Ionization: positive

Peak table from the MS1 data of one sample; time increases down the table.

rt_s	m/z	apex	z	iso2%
301	452.831	2.5e3	-	-
301	529.861	2.5e3	-	-
301	571.409	2.3e3	2	-
301	385.901	2.1e3	-	-
301	167.549	3.2e3	-	-
301	772.573	3.1e3	1	-
301	169.976	2.8e3	-	-
301	245.914	2.6e3	-	-
301	816.608	2.6e3	1	-
303	272.257	9.4e3	1	-
303	254.249	5.6e3	-	-
303	282.903	4.3e3	-	-
303	260.238	2.9e3	-	-
304	239.966	1.0e4	-	-
304	261.110	2.9e3	-	-
306	282.903	4.4e3	-	-
306	217.107	2.3e3	-	-
306	443.233	7.4e3	1	-
306	318.107	7.1e3	-	-
306	537.204	6.6e3	1	-
306	247.894	2.3e3	-	-
307	491.230	1.7e4	1	52
307	535.204	5.9e3	1	-
307	320.104	3.2e3	-	-
307	790.553	2.5e3	-	-
307	244.261	3.1e3	-	-
307	147.035	2.3e3	-	-
307	257.975	4.3e3	-	-
308	329.229	2.2e3	-	-
308	217.104	2.3e3	-	-
309	254.246	4.6e3	-	-
310	254.249	4.3e3	-	-
310	249.918	2.2e3	-	-
310	348.214	4.7e3	-	-
310	348.990	4.2e3	-	-
310	558.385	3.1e3	-	-
310	327.008	2.9e3	-	-
310	514.356	2.3e3	-	-
310	350.987	4.4e3	-	-
310	274.182	3.6e3	-	-
310	602.412	3.1e3	-	-
310	251.000	2.4e3	-	-
311	214.252	9.3e3	1	-
311	646.437	2.5e3	-	-
311	419.241	3.1e3	1	-
311	154.004	3.0e3	-	-
311	327.178	2.7e3	-	-
311	245.914	2.2e3	-	-
312	257.979	4.1e3	-	-
312	256.954	3.4e3	-	-
313	256.299	6.3e3	-	-
313	388.305	4.2e3	-	-
313	288.287	3.2e3	-	-
313	229.139	2.2e3	-	-
314	228.267	5.3e3	-	-
314	176.971	3.2e3	-	-
315	249.915	2.3e3	-	-
315	344.277	8.0e3	1	-
315	255.945	1.7e4	-	-
315	247.894	2.4e3	-	-
316	282.907	4.5e3	-	-
316	147.034	2.4e3	-	-
316	245.914	2.3e3	-	-
317	238.216	4.8e3	-	-
317	112.978	1.2e4	-	-
317	245.917	2.5e3	-	-
317	272.933	9.3e3	-	-
317	260.238	2.2e3	-	-
317	208.943	4.5e3	-	-
318	839.660	4.2e3	-	-
318	839.863	2.8e3	-	-
318	847.051	2.2e3	-	-
318	846.846	2.1e3	-	-
318	839.462	4.3e3	-	-
318	839.261	4.0e3	1	-
318	847.255	2.2e3	-	-
319	217.104	2.7e3	-	-
319	174.127	1.3e4	1	-
319	256.954	3.5e3	-	-
319	215.921	2.4e3	-	-
320	168.023	2.8e3	-	-
320	370.352	3.6e3	-	-
320	229.142	2.2e3	-	-
321	280.263	1.4e4	1	-
321	209.190	4.3e3	1	-
321	213.136	2.5e3	-	-
321	298.275	2.4e3	-	-
321	375.200	2.3e3	-	-
322	324.235	8.9e3	1	-
322	168.023	2.9e3	-	-
322	257.979	3.8e3	-	-
324	225.911	3.0e3	-	-
324	399.770	2.3e3	-	-
324	219.896	4.3e3	-	-
325	453.169	6.1e3	1	12
325	415.211	6.4e3	1	-
325	514.316	4.1e3	1	-
327	362.172	5.3e3	-	-
327	147.036	2.5e3	-	-
327	482.324	7.5e3	1	-
327	414.328	2.8e3	-	-
327	381.202	2.1e3	-	-
327	325.138	1.2e4	1	-
327	307.128	1.1e4	1	-
327	159.076	9.7e3	-	-
327	521.218	7.0e3	1	-
327	230.122	3.7e3	2	-
327	538.208	2.7e3	-	-
328	217.104	2.8e3	-	-
328	301.133	2.6e3	-	-
329	337.233	3.8e3	-	-
330	293.209	8.2e3	-	-
330	395.325	5.6e3	1	-
330	468.308	5.5e3	1	-
330	226.148	3.4e3	-	-
330	457.230	4.6e3	1	-
330	226.145	3.4e3	-	-
330	603.533	2.9e3	-	-
330	311.146	2.5e3	-	-
330	393.309	2.3e3	-	-
331	316.056	1.1e4	-	-
331	188.919	9.9e3	-	-
331	318.878	8.5e3	-	-
331	101.951	7.3e3	-	-
331	231.907	6.4e3	-	-
331	77.038	3.0e3	-	-
331	229.143	2.8e3	-	-
331	272.933	8.8e3	-	-
331	790.555	3.0e3	-	-
331	539.207	1.4e4	1	-
332	217.107	2.8e3	-	-
332	229.139	2.3e3	-	-
332	531.265	5.4e3	-	-
333	149.081	2.3e3	-	-
333	247.891	2.3e3	-	-
333	318.301	1.4e4	1	-
333	258.281	4.8e3	1	-
333	126.989	4.4e3	-	-
333	256.168	2.5e3	-	-
333	247.894	2.2e3	-	-
334	242.282	3.0e3	-	-
334	257.975	3.8e3	-	-
334	147.035	2.2e3	-	-
334	478.326	2.2e3	-	-
335	282.907	4.5e3	-	-
335	219.896	3.9e3	-	-
335	233.077	2.2e3	-	-
335	257.979	3.8e3	-	-
336	761.587	3.2e3	-	-
336	426.260	2.2e3	-	-
336	455.383	1.3e4	1	5
336	249.918	2.2e3	-	-
337	382.317	1.1e4	1	-
337	260.925	2.8e3	-	-
337	175.133	5.7e3	-	-
337	375.211	2.7e3	-	-
337	103.075	2.4e3	-	-
337	165.987	2.3e3	-	-
337	149.060	3.1e3	-	-
337	229.139	2.5e3	-	-
337	295.607	2.5e3	-	-
337	262.637	2.3e3	-	-
338	104.107	1.6e4	1	-
338	253.633	1.2e4	2	-
338	490.287	6.8e3	-	-
338	552.261	4.5e3	-	-
338	321.129	4.4e3	1	-
338	603.537	2.6e3	-	-
338	321.133	4.1e3	1	-
338	703.574	3.3e3	-	-
338	215.921	2.1e3	-	-
339	282.281	4.0e3	-	-
339	263.201	3.5e3	-	-
339	231.907	5.9e3	-	-
340	282.907	4.0e3	-	-
340	215.927	2.2e3	-	-
340	257.975	3.5e3	-	-
340	452.274	2.6e3	-	-
340	219.896	3.5e3	-	-
340	518.324	3.0e3	1	-
340	500.274	2.2e3	-	-
341	384.295	3.2e3	-	-
341	389.251	2.9e3	-	-
341	149.081	2.2e3	-	-
341	494.323	1.4e4	1	5
341	282.903	3.9e3	-	-
341	266.641	3.4e3	-	-
341	542.322	2.3e3	1	-
341	761.580	2.9e3	-	-
342	350.255	5.8e3	-	-
342	446.312	3.1e3	1	-
342	790.561	2.7e3	-	-
342	628.537	2.2e3	-	-
343	241.175	3.0e3	-	-
343	316.321	2.4e3	-	-
343	315.232	2.7e3	-	-
344	217.107	3.0e3	-	-
345	322.272	8.7e3	1	-
345	284.292	8.6e3	1	-
345	264.268	4.8e3	-	-
345	266.284	3.0e3	-	-
345	229.142	2.5e3	-	-
345	384.239	2.5e3	-	-
345	441.211	2.3e3	-	-
345	149.061	6.2e3	-	-
345	252.269	6.0e3	-	-
345	625.246	2.2e3	1	-
346	358.171	2.8e3	-	-
346	445.338	3.7e3	-	-
346	219.896	3.4e3	-	-
346	363.148	2.3e3	-	-
346	606.552	2.2e3	-	-
346	215.092	4.5e3	-	-
346	215.921	2.2e3	-	-
346	410.264	4.2e3	1	-
346	282.907	3.8e3	-	-
346	434.267	2.4e3	-	-
347	239.966	8.8e3	-	-
347	490.222	3.5e3	-	-
347	447.180	3.3e3	-	-
347	236.999	2.7e3	-	-
347	311.257	2.2e3	-	-
347	474.254	3.6e3	-	-
347	245.615	3.4e3	-	-
347	416.337	1.4e4	1	-
347	435.284	3.4e3	-	-
348	257.975	3.3e3	-	-
348	516.306	1.7e4	1	-
348	578.276	9.7e3	1	-
348	374.316	6.1e3	1	-
348	308.615	5.0e3	2	-
348	354.280	3.2e3	-	-
348	494.552	2.9e3	-	-
348	476.314	2.1e3	-	-
348	595.266	2.7e3	-	-
348	396.299	2.2e3	-	-
348	240.267	2.2e3	-	-
349	242.282	6.2e3	-	-
349	301.072	2.7e3	-	-
349	258.650	2.7e3	2	-
349	261.110	2.5e3	-	-
349	275.644	2.2e3	-	-
349	225.911	3.3e3	-	-
349	165.986	2.7e3	-	-
349	761.586	3.9e3	-	-
349	270.625	2.1e3	-	-
350	502.292	1.6e4	1	8
350	398.316	3.7e3	1	-
350	524.272	2.1e3	-	-
350	482.326	4.1e3	-	-
350	217.104	3.3e3	-	-
351	361.272	7.7e3	1	-
351	277.236	7.7e3	-	-
351	258.281	6.5e3	1	-
351	498.356	2.8e3	1	-
351	315.192	2.4e3	-	-
351	304.300	1.0e4	1	-
351	219.899	3.0e3	-	-
351	659.245	2.9e3	1	-
351	366.320	2.3e3	-	-
352	387.272	2.3e3	-	-
352	511.157	1.5e4	1	-
352	527.131	1.0e4	1	10
352	338.284	2.1e3	-	-
352	257.979	3.4e3	-	-
352	674.469	2.7e3	1	-
353	630.438	2.8e3	-	-
353	478.291	1.1e4	1	-
353	256.299	6.0e3	1	-
353	790.553	2.9e3	-	-
353	586.414	3.1e3	1	-
353	526.297	2.5e3	1	-
353	355.210	2.3e3	-	-
353	245.914	2.2e3	-	-
354	219.896	3.1e3	-	-
354	284.295	1.1e4	1	-
354	524.270	3.2e3	1	-
354	270.625	2.4e3	-	-
354	568.342	2.3e3	-	-
354	540.234	2.1e3	-	-
354	542.320	5.9e3	-	-
354	497.197	2.8e3	-	-
354	540.240	2.5e3	-	-
355	279.647	1.1e4	2	-
355	759.570	2.2e3	-	-
355	761.582	3.7e3	-	-
355	291.646	6.0e3	2	-
355	437.190	2.8e3	-	-
356	118.122	1.4e4	-	-
356	185.115	4.4e3	-	-
356	291.196	3.6e3	-	-
356	566.323	3.1e3	-	-
357	282.903	4.2e3	-	-
357	436.287	2.5e3	-	-
357	579.292	4.4e3	1	-
357	635.249	3.6e3	1	-
357	619.283	2.7e3	1	-
357	436.282	2.3e3	-	-
357	787.602	2.3e3	-	-
358	442.352	8.6e3	1	-
358	260.641	5.6e3	-	-
358	526.290	1.2e4	-	-
358	603.536	2.8e3	-	-
358	522.277	2.6e3	1	-
359	643.281	1.3e4	1	-
359	526.295	1.1e4	1	-
359	330.129	8.5e3	2	-
359	621.302	4.9e3	1	-
359	349.102	3.5e3	2	-
359	73.532	3.0e3	-	-
359	585.282	2.1e3	-	-
359	302.214	1.0e4	1	-
359	303.646	4.8e3	2	-
359	546.280	3.1e3	1	-
360	473.195	9.6e3	1	-
360	258.623	9.1e3	-	-
360	516.239	8.8e3	1	-
360	337.272	7.1e3	1	-
360	313.234	3.3e3	-	-
360	590.318	2.4e3	-	-
360	271.124	2.3e3	-	-
360	500.273	1.0e4	1	-
360	479.186	9.7e3	-	-
360	524.272	8.8e3	-	-
360	497.197	7.1e3	1	-
360	540.239	6.4e3	-	-
360	455.184	2.9e3	-	-
360	484.280	2.9e3	1	-
361	318.878	9.1e3	-	-
361	605.551	5.2e3	-	-
361	258.130	2.4e3	-	-
361	288.631	2.3e3	-	-
361	321.623	1.2e4	2	-
361	271.656	9.2e3	-	-
361	628.292	8.7e3	1	-
361	621.283	8.5e3	1	-
361	483.245	4.7e3	-	-
361	558.295	4.6e3	1	-
361	313.634	4.4e3	2	-
361	539.312	4.0e3	2	-
361	588.312	3.7e3	1	-
361	551.313	3.2e3	2	-
361	627.295	3.0e3	-	-
361	283.657	3.0e3	-	-
361	645.281	3.0e3	1	-
361	330.623	2.5e3	-	-
361	530.289	2.5e3	2	-
361	582.292	2.1e3	-	-
362	333.622	4.5e3	-	-
362	558.289	3.8e3	1	-
362	325.322	2.8e3	-	-
362	457.400	1.6e4	1	-
362	327.079	4.2e3	-	-
362	437.370	2.4e3	-	-
362	436.282	6.1e3	-	-
362	314.305	5.0e3	1	-
362	292.651	2.1e3	-	-
364	435.291	2.5e3	-	-
364	257.979	3.2e3	-	-
364	261.110	2.6e3	-	-
364	289.153	3.0e3	-	-
364	472.340	2.2e3	-	-
365	239.966	8.7e3	-	-
365	219.896	2.6e3	-	-
365	239.969	8.3e3	-	-
366	466.293	6.5e3	1	-
366	266.247	2.4e3	-	-
367	330.336	1.1e4	1	-
367	424.282	9.9e3	1	-
367	229.142	2.9e3	-	-
367	235.169	9.6e3	-	-
367	279.647	5.6e3	-	-
367	386.327	4.3e3	1	-
368	273.646	4.8e3	2	-
368	528.306	4.3e3	-	-
368	530.321	2.8e3	-	-
369	231.910	4.0e3	-	-
369	165.987	3.4e3	-	-
369	365.133	2.5e3	-	-
369	313.273	1.3e4	1	-
369	246.623	3.8e3	-	-
369	476.278	3.6e3	1	-
369	492.239	3.2e3	-	-
369	129.980	2.7e3	-	-
369	304.652	2.6e3	2	-
370	570.354	7.8e3	1	-
370	217.107	3.4e3	-	-
370	476.269	3.2e3	-	-
370	546.354	3.0e3	1	-
370	279.233	6.9e3	-	-
370	229.142	2.9e3	-	-
370	437.196	2.3e3	-	-
370	398.315	2.2e3	-	-
370	236.999	2.2e3	-	-
370	462.298	1.4e4	1	4
370	376.330	5.0e3	1	-
370	496.567	1.6e4	-	-
370	309.623	9.3e3	2	-
370	184.072	9.1e3	-	-
370	597.281	6.1e3	1	-
